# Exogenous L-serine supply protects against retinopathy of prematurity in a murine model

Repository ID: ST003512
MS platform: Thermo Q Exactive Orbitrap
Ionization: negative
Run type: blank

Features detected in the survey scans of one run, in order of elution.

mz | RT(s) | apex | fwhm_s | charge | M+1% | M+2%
344.8519 | 1299 | 1.2e4 | 18 | - | - | -
118.9921 | 1299 | 8.7e3 | 25 | - | - | -
284.8971 | 1299 | 7.5e3 | 36 | - | - | -
187.1073 | 1301 | 1.4e4 | 242 | - | - | -
76.9565 | 1301 | 7.9e3 | 27 | - | - | -
360.8378 | 1301 | 6.0e3 | 13 | - | - | -
238.8993 | 1302 | 1.1e4 | 28 | - | - | -
294.8659 | 1302 | 7.0e3 | 7 | - | - | -
88.5003 | 1302 | 5.7e3 | 10 | - | - | -
120.0188 | 1303 | 2.9e4 | 61 | - | - | -
210.9124 | 1303 | 1.7e4 | 14 | - | - | -
254.8735 | 1303 | 1.4e4 | 11 | - | - | -
354.8314 | 1303 | 6.6e3 | 10 | - | - | -
360.8259 | 1305 | 7.7e3 | 10 | - | - | -
192.9017 | 1305 | 7.2e3 | 15 | - | - | -
76.9811 | 1305 | 6.8e3 | 39 | - | - | -
332.8509 | 1305 | 6.2e3 | 11 | - | - | -
266.8790 | 1305 | 6.2e3 | 8 | - | - | -
188.9015 | 1305 | 6.1e3 | 8 | - | - | -
205.8311 | 1306 | 3.4e4 | 331 | - | - | -
254.8615 | 1306 | 8.0e3 | 11 | - | - | -
310.8401 | 1306 | 7.3e3 | 8 | - | - | -
376.8115 | 1306 | 7.2e3 | 10 | - | - | -
376.7998 | 1306 | 5.7e3 | 10 | - | - | -
121.0198 | 1306 | 5.5e3 | 39 | - | - | -
270.8476 | 1308 | 9.2e3 | 8 | - | - | -
374.7720 | 1308 | 9.2e3 | 8 | - | - | -
392.7855 | 1308 | 6.2e3 | 8 | - | - | -
238.8580 | 1309 | 2.2e4 | 17 | - | - | -
292.8265 | 1309 | 1.7e4 | 8 | - | - | -
320.8422 | 1309 | 1.5e4 | 21 | - | - | -
414.7644 | 1309 | 1.4e4 | 8 | - | - | -
360.7963 | 1309 | 1.3e4 | 10 | - | - | -
496.7101 | 1309 | 6.3e3 | 8 | - | - | -
398.7906 | 1310 | 2.8e4 | 11 | - | - | -
94.9622 | 1310 | 2.5e4 | 10 | - | - | -
480.7363 | 1310 | 1.9e4 | 10 | - | - | -
400.7885 | 1310 | 9.8e3 | 11 | - | - | -
336.8161 | 1310 | 9.3e3 | 10 | - | - | -
520.7286 | 1310 | 9.1e3 | 8 | - | - | -
295.7687 | 1310 | 7.2e3 | 83 | - | - | -
117.9533 | 1310 | 7.0e3 | 46 | - | - | -
416.7626 | 1310 | 6.4e3 | 7 | - | - | -
482.7346 | 1310 | 6.3e3 | 7 | - | - | -
208.8341 | 1310 | 5.4e3 | 86 | - | - | -
464.7622 | 1312 | 2.7e4 | 11 | - | - | -
344.8222 | 1312 | 1.3e4 | 55 | - | - | -
260.9045 | 1312 | 6.0e3 | 20 | - | - | -
708.6388 | 1312 | 6.0e3 | 6 | - | - | -
504.7550 | 1313 | 1.3e4 | 11 | - | - | -
116.9348 | 1313 | 9.2e3 | 25 | - | - | -
183.9639 | 1313 | 7.8e3 | 39 | - | - | -
586.7006 | 1313 | 7.7e3 | 10 | - | - | -
482.7756 | 1313 | 6.2e3 | 11 | - | - | -
466.7601 | 1313 | 6.1e3 | 13 | - | - | -
278.8505 | 1316 | 1.5e4 | 21 | - | - | -
384.8146 | 1316 | 1.1e4 | 55 | - | - | -
676.6905 | 1316 | 1.0e4 | 31 | - | - | -
74.9665 | 1316 | 1.0e4 | 40 | - | - | -
244.9304 | 1316 | 9.2e3 | 33 | - | - | -
904.5933 | 1316 | 7.3e3 | 7 | - | - | -
174.9819 | 1316 | 7.2e3 | 16 | - | - | -
532.7707 | 1316 | 6.7e3 | 36 | - | - | -
488.7810 | 1317 | 1.6e4 | 40 | - | - | -
440.8009 | 1317 | 1.4e4 | 7 | - | - | -
119.0391 | 1317 | 8.9e3 | 49 | - | - | -
782.6551 | 1317 | 7.8e3 | 24 | - | - | -
156.9120 | 1317 | 6.4e3 | 32 | - | - | -
139.9433 | 1319 | 6.9e3 | 19 | - | - | -
156.9415 | 1320 | 3.4e4 | 26 | - | - | -
368.8407 | 1320 | 1.5e4 | 17 | - | - | -
371.8453 | 1320 | 1.4e4 | 26 | - | - | -
196.9639 | 1320 | 1.3e4 | 24 | - | - | -
162.9200 | 1320 | 1.2e4 | 11 | - | - | -
122.9408 | 1320 | 8.9e3 | 11 | - | - | -
391.8415 | 1320 | 8.8e3 | 22 | - | - | -
516.7965 | 1320 | 8.7e3 | 15 | - | - | -
594.7451 | 1320 | 8.7e3 | 28 | - | - | -
100.9655 | 1320 | 8.5e3 | 17 | - | - | -
282.8862 | 1320 | 8.4e3 | 21 | - | - | -
114.9998 | 1320 | 8.3e3 | 28 | - | - | -
485.7961 | 1320 | 7.7e3 | 21 | - | - | -
152.9556 | 1320 | 7.5e3 | 22 | - | - | -
138.9693 | 1320 | 7.4e3 | 22 | - | - | -
156.9533 | 1320 | 6.6e3 | 14 | - | - | -
399.8281 | 1320 | 6.0e3 | 26 | - | - | -
100.6941 | 1320 | 5.7e3 | 127 | - | - | -
721.6855 | 1320 | 5.5e3 | 6 | - | - | -
138.9098 | 1320 | 5.4e3 | 14 | - | - | -
82.9734 | 1322 | 1.3e4 | 18 | - | - | -
78.3952 | 1322 | 9.4e3 | 6 | - | - | -
141.9721 | 1322 | 8.8e3 | 31 | - | - | -
425.8265 | 1322 | 8.7e3 | 15 | - | - | -
84.7947 | 1322 | 8.1e3 | 29 | - | - | -
375.8675 | 1322 | 7.9e3 | 14 | - | - | -
88.5004 | 1322 | 7.5e3 | 17 | - | - | -
227.0343 | 1322 | 7.1e3 | 21 | - | - | -
134.0595 | 1322 | 7.0e3 | 18 | - | - | -
653.7284 | 1322 | 6.9e3 | 15 | - | - | -
69.9265 | 1322 | 6.8e3 | 51 | - | - | -
157.3343 | 1322 | 6.5e3 | 35 | - | - | -
697.7248 | 1322 | 6.3e3 | 12 | - | - | -
158.9487 | 1322 | 5.9e3 | 22 | - | - | -
78.3641 | 1322 | 5.6e3 | 29 | - | - | -
134.9716 | 1323 | 3.3e4 | 24 | - | - | -
94.9958 | 1323 | 2.5e4 | 22 | - | - | -
355.8713 | 1323 | 1.7e4 | 14 | - | - | -
554.7524 | 1323 | 1.6e4 | 29 | - | - | -
522.8045 | 1323 | 1.5e4 | 14 | - | - | -
185.8668 | 1323 | 1.4e4 | 402 | - | - | -
408.8533 | 1323 | 1.2e4 | 14 | - | - | -
262.9061 | 1323 | 8.7e3 | 17 | - | - | -
856.6699 | 1323 | 8.4e3 | 14 | - | - | -
278.8799 | 1323 | 8.2e3 | 11 | - | - | -
196.9342 | 1323 | 7.4e3 | 17 | - | - | -
611.7566 | 1323 | 7.2e3 | 10 | - | - | -
222.0699 | 1323 | 6.4e3 | 35 | - | - | -
286.8951 | 1323 | 6.4e3 | 13 | - | - | -
302.8894 | 1323 | 6.4e3 | 11 | - | - | -
149.0454 | 1323 | 6.1e3 | 61 | - | - | -
672.7246 | 1323 | 5.9e3 | 19 | - | - | -
469.8223 | 1323 | 5.9e3 | 11 | - | - | -
656.7506 | 1323 | 5.5e3 | 9 | - | - | -
88.0390 | 1323 | 5.4e3 | 35 | - | - | -
474.8047 | 1323 | 5.4e3 | 21 | - | - | -
456.8329 | 1325 | 3.2e4 | 14 | - | - | -
472.8069 | 1325 | 2.9e4 | 21 | - | - | -
202.9511 | 1325 | 2.9e4 | 11 | - | - | -
538.7787 | 1325 | 2.3e4 | 24 | - | - | -
222.9134 | 1325 | 2.0e4 | 19 | - | - | -
644.7425 | 1325 | 1.7e4 | 18 | - | - | -
300.8708 | 1325 | 1.4e4 | 19 | - | - | -
628.7680 | 1325 | 1.4e4 | 11 | - | - | -
440.8588 | 1325 | 1.4e4 | 11 | - | - | -
477.8093 | 1325 | 1.1e4 | 17 | - | - | -
872.6440 | 1325 | 1.1e4 | 18 | - | - | -
578.7708 | 1325 | 1.0e4 | 24 | - | - | -
664.7383 | 1325 | 9.7e3 | 9 | - | - | -
506.8306 | 1325 | 9.3e3 | 6 | - | - | -
562.7969 | 1325 | 9.3e3 | 15 | - | - | -
78.3960 | 1325 | 7.8e3 | 14 | - | - | -
347.8841 | 1325 | 7.0e3 | 10 | - | - | -
978.6080 | 1325 | 7.0e3 | 11 | - | - | -
88.5014 | 1325 | 6.8e3 | 23 | - | - | -
599.7472 | 1325 | 6.7e3 | 18 | - | - | -
354.0025 | 1325 | 6.7e3 | 11 | - | - | -
500.8225 | 1325 | 6.7e3 | 15 | - | - | -
100.6944 | 1325 | 6.3e3 | 26 | - | - | -
462.3677 | 1325 | 5.8e3 | 60 | - | - | -
69.9274 | 1325 | 5.6e3 | 17 | - | - | -
583.7737 | 1325 | 5.6e3 | 13 | - | - | -
363.8582 | 1326 | 2.0e4 | 15 | - | - | -
162.9216 | 1326 | 1.3e4 | 14 | - | - | -
122.9419 | 1326 | 8.7e3 | 15 | - | - | -
619.7440 | 1326 | 8.6e3 | 12 | - | - | -
100.9661 | 1326 | 7.8e3 | 22 | - | - | -
100.0002 | 1326 | 7.0e3 | 13 | - | - | -
176.9742 | 1326 | 6.3e3 | 15 | - | - | -
266.9125 | 1326 | 6.1e3 | 18 | - | - | -
101.0049 | 1326 | 5.5e3 | 24 | - | - | -
304.8682 | 1327 | 3.1e4 | 24 | - | - | -
424.8272 | 1327 | 2.4e4 | 17 | - | - | -
180.9899 | 1327 | 1.4e4 | 18 | - | - | -
434.8122 | 1327 | 1.1e4 | 21 | - | - | -
652.7296 | 1327 | 1.1e4 | 14 | - | - | -
750.7060 | 1327 | 9.3e3 | 18 | - | - | -
175.0610 | 1327 | 9.3e3 | 18 | - | - | -
84.7937 | 1327 | 8.6e3 | 24 | - | - | -
204.8597 | 1327 | 8.3e3 | 18 | - | - | -
591.7600 | 1327 | 8.1e3 | 15 | - | - | -
337.9047 | 1327 | 8.1e3 | 66 | - | - | -
145.9820 | 1327 | 8.0e3 | 13 | - | - | -
222.0722 | 1327 | 6.8e3 | 7 | - | - | -
158.9426 | 1327 | 5.5e3 | 18 | - | - | -
97.9824 | 1329 | 1.7e4 | 43 | - | - | -
383.8544 | 1329 | 1.2e4 | 14 | - | - | -
766.6809 | 1329 | 1.0e4 | 18 | - | - | -
705.7120 | 1329 | 7.1e3 | 11 | - | - | -
713.6985 | 1329 | 6.1e3 | 15 | - | - | -
660.7167 | 1330 | 1.4e4 | 26 | 1 | 40 | -
202.9979 | 1330 | 8.5e3 | 24 | - | - | -
379.8321 | 1330 | 7.5e3 | 22 | - | - | -
196.9046 | 1330 | 7.2e3 | 24 | - | - | -
78.3947 | 1330 | 6.7e3 | 50 | - | - | -
441.8007 | 1330 | 6.6e3 | 12 | - | - | -
668.7035 | 1330 | 6.2e3 | 22 | - | - | -
184.9340 | 1330 | 6.0e3 | 24 | - | - | -
433.8144 | 1330 | 5.6e3 | 24 | - | - | -
116.9355 | 1331 | 8.8e3 | 28 | - | - | -
493.7833 | 1331 | 7.5e3 | 28 | 1 | 42 | -
904.5923 | 1333 | 6.1e3 | 16 | - | - | -
615.7218 | 1333 | 6.0e3 | 16 | - | - | -
798.6282 | 1334 | 7.1e3 | 35 | - | - | -
607.7342 | 1334 | 6.9e3 | 24 | - | - | -
501.7699 | 1334 | 5.5e3 | 23 | - | - | -
130.9737 | 1335 | 1.5e4 | 50 | - | - | -
200.9019 | 1335 | 1.3e4 | 40 | - | - | -
94.9954 | 1337 | 1.8e4 | 7 | - | - | -
610.7186 | 1337 | 6.6e3 | 48 | - | - | -
482.7757 | 1337 | 5.8e3 | 67 | - | - | -
570.7265 | 1338 | 9.9e3 | 31 | - | - | -
450.7863 | 1338 | 8.9e3 | 30 | - | - | -
116.9813 | 1341 | 7.8e3 | 19 | - | - | -
116.9354 | 1341 | 7.3e3 | 8 | - | - | -
692.6646 | 1341 | 6.1e3 | 21 | - | - | -
101.0049 | 1341 | 5.7e3 | 23 | - | - | -
586.7003 | 1342 | 5.9e3 | 30 | - | - | -
245.0532 | 1344 | 2.9e4 | 23 | - | - | -
229.0792 | 1344 | 2.5e4 | 23 | - | - | -
504.7547 | 1344 | 9.6e3 | 36 | - | - | -
181.0580 | 1344 | 9.4e3 | 25 | - | - | -
246.0484 | 1344 | 8.6e3 | 21 | - | - | -
466.7602 | 1344 | 5.9e3 | 23 | - | - | -
464.7622 | 1345 | 2.2e4 | 33 | - | - | -
414.7644 | 1345 | 5.9e3 | 36 | - | - | -
146.0938 | 1345 | 5.8e3 | 22 | - | - | -
548.7450 | 1345 | 5.7e3 | 30 | - | - | -
201.0632 | 1347 | 1.8e4 | 21 | - | - | -
193.1035 | 1347 | 6.3e3 | 19 | - | - | -
94.9962 | 1348 | 2.7e4 | 19 | - | - | -
230.0744 | 1348 | 1.4e4 | 23 | - | - | -
480.7360 | 1349 | 8.5e3 | 27 | - | - | -
119.0390 | 1349 | 8.2e3 | 23 | - | - | -
145.1283 | 1349 | 7.5e3 | 18 | - | - | -
313.1845 | 1349 | 6.9e3 | 15 | - | - | -
141.0654 | 1349 | 6.1e3 | 6 | - | - | -
329.1583 | 1349 | 5.4e3 | 14 | - | - | -
319.0621 | 1351 | 8.9e3 | 23 | - | - | -
360.7961 | 1353 | 5.6e3 | 56 | - | - | -
74.9925 | 1353 | 5.5e3 | 29 | - | - | -
145.0505 | 1356 | 2.0e4 | 25 | - | - | -
398.7905 | 1356 | 1.6e4 | 52 | - | - | -
156.0763 | 1356 | 1.0e4 | 19 | - | - | -
161.0454 | 1356 | 6.7e3 | 30 | - | - | -
94.9956 | 1357 | 2.7e4 | 15 | - | - | -
120.0188 | 1357 | 2.6e4 | 12 | - | - | -
195.0848 | 1359 | 2.2e4 | 26 | - | - | -
119.0235 | 1359 | 5.9e3 | 30 | - | - | -
194.0322 | 1360 | 7.1e3 | 23 | - | - | -
211.0589 | 1362 | 1.8e4 | 20 | - | - | -
178.0583 | 1362 | 1.3e4 | 26 | - | - | -
221.0671 | 1362 | 6.2e3 | 15 | - | - | -
144.0553 | 1362 | 5.6e3 | 32 | - | - | -
205.0931 | 1363 | 8.0e3 | 23 | - | - | -
182.1078 | 1363 | 6.7e3 | 20 | - | - | -
138.0919 | 1364 | 2.9e4 | 25 | - | - | -
119.0394 | 1364 | 8.9e3 | 21 | - | - | -
76.9811 | 1364 | 7.6e3 | 18 | - | - | -
78.3947 | 1364 | 6.0e3 | 41 | - | - | -
88.5006 | 1366 | 5.4e3 | 40 | - | - | -
94.9622 | 1367 | 3.0e4 | 23 | - | - | -
156.9427 | 1367 | 1.6e4 | 20 | - | - | -
460.7963 | 1367 | 5.7e3 | 83 | - | - | -
84.7932 | 1368 | 5.7e3 | 15 | - | - | -
94.9962 | 1375 | 3.0e4 | 22 | - | - | -
134.0457 | 1375 | 1.1e4 | 123 | - | - | -
149.0454 | 1375 | 6.8e3 | 15 | - | - | -
154.0607 | 1377 | 6.2e3 | 72 | - | - | -
94.9626 | 1378 | 2.9e4 | 14 | - | - | -
172.9155 | 1378 | 2.1e4 | 14 | - | - | -
94.9957 | 1385 | 3.2e4 | 14 | - | - | -
76.9808 | 1385 | 8.5e3 | 14 | - | - | -
320.8333 | 1386 | 5.7e3 | 91 | - | - | -
360.8376 | 1388 | 7.5e3 | 53 | - | - | -
376.8114 | 1388 | 7.2e3 | 62 | - | - | -
120.0189 | 1391 | 2.8e4 | 40 | - | - | -
149.0452 | 1392 | 6.7e3 | 11 | - | - | -
94.9963 | 1393 | 2.9e4 | 15 | - | - | -
172.9985 | 1393 | 9.3e3 | 22 | - | - | -
119.0395 | 1393 | 7.8e3 | 8 | - | - | -
84.7926 | 1393 | 6.5e3 | 65 | - | - | -
99.9244 | 1395 | 6.5e3 | 39 | - | - | -
78.3944 | 1396 | 6.0e3 | 69 | - | - | -
201.0767 | 1397 | 6.0e3 | 24 | - | - | -
354.8326 | 1399 | 7.8e3 | 78 | - | - | -
294.8659 | 1400 | 8.0e3 | 66 | - | - | -
176.9277 | 1400 | 7.2e3 | 18 | - | - | -
188.9015 | 1400 | 7.0e3 | 55 | - | - | -
360.8258 | 1402 | 9.0e3 | 78 | - | - | -
310.8398 | 1402 | 5.8e3 | 75 | - | - | -
133.0393 | 1402 | 5.5e3 | 15 | - | - | -
254.8734 | 1403 | 1.7e4 | 90 | - | - | -
270.8474 | 1403 | 6.1e3 | 77 | - | - | -
236.9515 | 1403 | 5.4e3 | 43 | - | - | -
159.1124 | 1404 | 3.4e4 | 26 | - | - | -
113.0342 | 1407 | 5.4e3 | 13 | - | - | -
92.0241 | 1409 | 1.5e4 | 19 | - | - | -
107.0430 | 1409 | 1.2e4 | 55 | - | - | -
272.8820 | 1410 | 1.5e4 | 80 | - | - | -
108.0189 | 1410 | 8.7e3 | 36 | - | - | -
121.0392 | 1410 | 8.6e3 | 43 | - | - | -
94.9958 | 1413 | 3.3e4 | 10 | - | - | -
120.0188 | 1414 | 2.9e4 | 15 | - | - | -
332.8506 | 1414 | 1.0e4 | 120 | - | - | -
216.9174 | 1414 | 7.0e3 | 83 | - | - | -
94.9962 | 1416 | 3.3e4 | 17 | - | - | -
78.3947 | 1416 | 5.9e3 | 39 | - | - | -
146.0345 | 1416 | 5.5e3 | 71 | - | - | -
172.9157 | 1417 | 2.4e4 | 7 | - | - | -
149.0453 | 1417 | 9.4e3 | 6 | - | - | -
266.8790 | 1417 | 6.0e3 | 75 | - | - | -
161.0453 | 1417 | 5.8e3 | 69 | - | - | -
94.9957 | 1420 | 3.4e4 | 10 | - | - | -
146.9644 | 1420 | 5.9e3 | 87 | - | - | -
124.0501 | 1421 | 9.5e3 | 55 | - | - | -
189.0767 | 1421 | 9.3e3 | 19 | - | - | -
150.9455 | 1421 | 8.5e3 | 202 | - | - | -
145.0505 | 1422 | 2.2e4 | 57 | - | - | -
137.0261 | 1422 | 1.8e4 | 54 | - | - | -
120.0552 | 1422 | 1.5e4 | 55 | - | - | -
125.0341 | 1422 | 8.3e3 | 87 | - | - | -
119.0235 | 1422 | 7.3e3 | 36 | - | - | -
144.0552 | 1422 | 5.9e3 | 54 | - | - | -
173.0454 | 1422 | 5.8e3 | 55 | - | - | -
254.8615 | 1424 | 6.8e3 | 66 | - | - | -
327.1788 | 1425 | 5.4e3 | 54 | - | - | -
94.9627 | 1427 | 3.2e4 | 5 | - | - | -
238.8993 | 1427 | 1.3e4 | 200 | - | - | -
135.0298 | 1428 | 5.5e3 | 69 | - | - | -
122.0345 | 1429 | 2.4e4 | 48 | - | - | -
118.0396 | 1429 | 1.3e4 | 39 | - | - | -
175.0611 | 1429 | 1.0e4 | 44 | - | - | -
159.0662 | 1429 | 9.8e3 | 33 | - | - | -
172.0614 | 1429 | 7.2e3 | 39 | - | - | -
164.0451 | 1429 | 5.4e3 | 46 | - | - | -
120.0188 | 1431 | 2.8e4 | 39 | - | - | -
344.8519 | 1432 | 1.0e4 | 181 | - | - | -
149.0454 | 1432 | 8.7e3 | 18 | - | - | -
107.0237 | 1432 | 8.0e3 | 35 | - | - | -
121.0197 | 1433 | 7.9e3 | 58 | - | - | -
278.8920 | 1433 | 6.5e3 | 97 | - | - | -
88.5001 | 1433 | 5.4e3 | 58 | - | - | -
172.9152 | 1435 | 2.4e4 | 7 | - | - | -
94.9622 | 1436 | 3.5e4 | 17 | - | - | -
118.9917 | 1436 | 9.2e3 | 47 | - | - | -
76.9563 | 1436 | 8.3e3 | 47 | - | - | -
154.9107 | 1436 | 7.8e3 | 36 | - | - | -
283.0298 | 1439 | 5.8e3 | 23 | - | - | -
147.0283 | 1440 | 6.0e3 | 43 | - | - | -
94.9957 | 1442 | 3.5e4 | 8 | - | - | -
172.9970 | 1442 | 1.6e4 | 10 | - | - | -
157.1218 | 1443 | 2.4e4 | 137 | - | - | -
235.1690 | 1444 | 6.6e3 | 23 | - | - | -
278.8800 | 1446 | 1.6e4 | 181 | - | - | -
172.9155 | 1449 | 2.7e4 | 14 | - | - | -
316.8766 | 1450 | 1.4e4 | 168 | - | - | -
84.7907 | 1450 | 6.3e3 | 30 | - | - | -
94.9627 | 1451 | 3.6e4 | 15 | - | - | -
159.0661 | 1454 | 1.1e4 | 29 | - | - | -
68.0129 | 1454 | 7.2e3 | 10 | - | - | -
166.0607 | 1454 | 6.9e3 | 58 | - | - | -
146.0709 | 1454 | 5.5e3 | 73 | - | - | -
94.9958 | 1457 | 3.5e4 | 6 | - | - | -
119.0389 | 1457 | 9.6e3 | 30 | - | - | -
88.4996 | 1458 | 5.6e3 | 90 | - | - | -
154.9120 | 1460 | 7.3e3 | 10 | - | - | -
202.0720 | 1461 | 7.6e3 | 29 | - | - | -
158.0457 | 1461 | 5.6e3 | 12 | - | - | -
172.9151 | 1463 | 2.8e4 | 10 | - | - | -
145.0505 | 1463 | 2.2e4 | 30 | - | - | -
131.0348 | 1463 | 2.0e4 | 32 | - | - | -
157.0505 | 1463 | 1.2e4 | 40 | - | - | -
90.0085 | 1463 | 9.8e3 | 30 | - | - | -
147.0661 | 1463 | 9.8e3 | 36 | - | - | -
162.0658 | 1463 | 9.5e3 | 28 | - | - | -
149.0453 | 1463 | 9.0e3 | 17 | - | - | -
133.0392 | 1463 | 7.0e3 | 11 | - | - | -
132.0552 | 1464 | 2.7e4 | 93 | - | - | -
121.0505 | 1464 | 2.1e4 | 86 | - | - | -
130.0395 | 1464 | 1.3e4 | 36 | - | - | -
105.0444 | 1464 | 1.3e4 | 39 | - | - | -
171.0662 | 1464 | 1.1e4 | 39 | - | - | -
189.0768 | 1464 | 8.9e3 | 28 | - | - | -
214.0720 | 1468 | 5.4e3 | 21 | - | - | -
133.0505 | 1469 | 1.1e4 | 32 | - | - | -
138.0658 | 1469 | 5.6e3 | 37 | - | - | -
136.0502 | 1471 | 1.9e4 | 37 | - | - | -
134.0345 | 1471 | 1.6e4 | 80 | - | - | -
95.0237 | 1471 | 1.2e4 | 18 | - | - | -
133.9902 | 1471 | 9.7e3 | 76 | - | - | -
119.0235 | 1471 | 7.6e3 | 35 | - | - | -
149.0454 | 1474 | 8.3e3 | 12 | - | - | -
161.0453 | 1474 | 5.4e3 | 22 | - | - | -
204.9381 | 1475 | 9.7e3 | 133 | - | - | -
160.0501 | 1476 | 7.7e3 | 37 | - | - | -
172.9153 | 1478 | 3.0e4 | 23 | - | - | -
338.8587 | 1478 | 1.0e4 | 88 | - | - | -
94.9630 | 1483 | 2.4e4 | 8 | - | - | -
172.9162 | 1483 | 1.9e4 | 10 | - | - | -
340.2020 | 1483 | 1.9e4 | 304 | - | - | -
172.9982 | 1483 | 1.9e4 | 17 | - | - | -
76.9810 | 1483 | 9.6e3 | 8 | - | - | -
304.8594 | 1483 | 7.8e3 | 21 | - | - | -
149.0453 | 1483 | 7.0e3 | 8 | - | - | -
95.9843 | 1485 | 1.3e4 | 47 | - | - | -
187.0610 | 1485 | 1.0e4 | 8 | - | - | -
119.0391 | 1485 | 9.3e3 | 22 | - | - | -
172.9969 | 1486 | 1.7e4 | 12 | - | - | -
136.9350 | 1486 | 1.6e4 | 81 | - | - | -
154.9802 | 1486 | 9.2e3 | 14 | - | - | -
